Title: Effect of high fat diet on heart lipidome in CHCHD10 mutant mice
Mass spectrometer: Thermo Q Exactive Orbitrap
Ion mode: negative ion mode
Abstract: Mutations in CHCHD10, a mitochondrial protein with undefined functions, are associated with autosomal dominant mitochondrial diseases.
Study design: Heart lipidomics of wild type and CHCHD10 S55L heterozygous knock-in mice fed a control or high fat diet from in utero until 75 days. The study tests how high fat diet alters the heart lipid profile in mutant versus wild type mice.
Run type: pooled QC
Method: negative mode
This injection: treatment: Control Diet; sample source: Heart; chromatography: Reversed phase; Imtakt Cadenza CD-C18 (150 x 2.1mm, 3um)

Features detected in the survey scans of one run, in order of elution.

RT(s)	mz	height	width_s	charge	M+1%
1220	297.1528	2.7e5	37	1	16
1220	755.5801	1.8e5	11	1	23
1220	869.6788	1.8e5	9	1	42
1220	326.1876	1.7e5	22	-	-
1220	265.1478	1.6e5	18	-	-
1220	933.5390	1.6e5	10	-	-
1220	632.8856	1.5e5	16	-	-
1220	852.6554	1.5e5	7	1	52
1220	312.1720	1.4e5	31	-	-
1220	593.3722	1.1e5	7	2	90
1220	1591.2889	9.7e4	8	-	-
1221	808.5859	2.7e5	13	1	48
1221	635.8824	1.8e5	13	1	62
1221	633.8854	1.7e5	12	-	-
1221	602.8914	1.5e5	39	1	48
1221	309.1708	1.1e5	43	-	-
1221	340.2030	1.0e5	18	-	-
1223	1575.2242	3.3e5	9	1	132
1223	1551.2202	1.6e5	10	1	100
1223	233.1545	1.6e5	69	-	-
1223	1277.8466	1.2e5	10	-	-
1223	607.5426	1.1e5	19	-	-
1225	932.5343	2.4e5	12	-	-
1225	886.5397	2.0e5	11	-	-
1225	960.6691	1.8e5	10	1	80
1225	200.6465	1.5e5	9	-	-
1225	902.5022	1.3e5	12	-	-
1226	1582.1565	6.0e5	9	1	101
1226	740.5609	3.0e5	10	1	58
1226	989.6596	2.9e5	10	1	64
1226	862.5351	1.9e5	12	-	-
1226	965.6584	1.6e5	9	1	55
1226	989.5086	1.1e5	12	1	90
1227	911.6511	5.2e5	26	1	50
1227	865.5724	4.0e5	13	-	-
1227	841.5717	2.9e5	10	-	-
1227	894.6606	2.5e5	14	1	69
1227	872.6400	2.1e5	23	-	-
1227	783.6352	1.7e5	9	-	-
1227	900.5516	1.7e5	10	1	52
1227	1558.1552	1.6e5	9	1	86
1227	782.5894	1.6e5	9	-	-
1227	860.5984	1.3e5	8	-	-
1227	826.6417	9.9e4	24	-	-
1227	955.5402	9.2e4	14	-	-
1227	614.5188	9.2e4	8	-	-
1227	1566.1823	9.2e4	7	1	67
1227	908.5332	8.8e4	9	-	-
1227	1590.1827	8.8e4	9	-	-
1227	950.5082	8.2e4	9	-	-
1227	1278.8504	8.1e4	9	-	-
1227	979.6365	8.1e4	12	-	-
1229	887.5534	5.9e5	14	1	59
1229	868.6443	5.2e5	9	1	46
1229	1368.1191	3.6e5	8	1	82
1229	938.5508	3.5e5	14	1	59
1229	863.5537	2.8e5	12	1	61
1229	1239.7775	2.8e5	24	1	58
1229	1344.1178	1.9e5	8	1	79
1229	914.5510	1.9e5	12	1	55
1229	931.5410	9.0e4	8	-	-
1230	678.5294	8.1e5	11	1	43
1230	934.6557	2.6e5	9	1	56
1230	809.6038	9.3e4	8	-	-
1231	564.5347	8.8e5	8	1	40
1231	751.6210	4.4e5	10	1	45
1231	742.4175	1.1e5	8	-	-
1231	890.7266	1.1e5	8	-	-
1231	876.7151	9.1e4	5	-	-
1232	724.5193	9.1e5	10	1	58
1232	774.5810	2.4e5	10	1	61
1232	736.5663	1.6e5	8	1	45
1232	784.5865	1.1e5	15	-	-
1232	739.4184	1.1e5	7	1	74
1232	709.4587	1.0e5	10	-	-
1232	858.5239	9.0e4	15	1	72
1232	736.4190	8.0e4	8	-	-
1234	595.5424	7.5e5	10	1	40
1234	585.5140	1.2e5	7	-	-
1234	642.5677	1.1e5	9	1	39
1235	762.6033	4.3e5	10	1	51
1235	848.5790	4.1e5	9	-	-
1235	1016.7261	4.0e5	10	1	73
1235	679.5635	2.9e5	14	-	-
1235	712.5658	2.8e5	9	1	44
1235	790.5760	2.2e5	8	1	48
1235	870.6546	1.9e5	11	1	49
1235	889.5700	1.9e5	9	1	65
1235	1321.3281	1.8e5	9	1	102
1235	918.6266	1.3e5	15	1	65
1235	916.5623	1.2e5	17	-	-
1235	732.5524	1.0e5	8	-	-
1235	867.5870	8.7e4	14	-	-
1235	659.5559	8.2e4	13	-	-
1237	662.5734	4.7e5	14	1	53
1237	873.5823	2.3e5	12	1	39
1237	254.0646	1.2e5	16	-	-
1237	652.5455	1.2e5	11	-	-
1237	843.5921	1.2e5	11	-	-
1237	788.6169	1.0e5	14	-	-
